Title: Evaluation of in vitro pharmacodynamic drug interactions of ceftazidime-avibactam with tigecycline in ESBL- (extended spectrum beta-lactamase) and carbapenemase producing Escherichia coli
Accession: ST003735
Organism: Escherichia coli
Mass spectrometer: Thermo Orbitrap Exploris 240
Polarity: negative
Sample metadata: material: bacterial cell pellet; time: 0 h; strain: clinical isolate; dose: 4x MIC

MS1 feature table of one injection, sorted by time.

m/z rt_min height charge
60.0173 19.45 2.7e6 1
106.0412 19.46 3.7e6 1
61.9884 19.51 3.7e6 -
194.9060 19.52 3.4e6 -
61.9884 19.53 3.6e6 -
60.0174 19.53 2.5e6 1
60.0173 19.59 2.5e6 1
194.9060 19.60 3.2e6 -
60.0174 19.64 2.5e6 -
61.9884 19.65 3.6e6 -
194.9060 19.65 3.2e6 -
106.0412 19.68 3.5e6 -
106.0411 19.72 3.2e6 -
60.0173 19.75 2.6e6 -
61.9884 19.81 3.5e6 -
106.0412 19.85 3.2e6 1
194.9060 19.89 3.0e6 -
60.0173 19.92 2.7e6 -
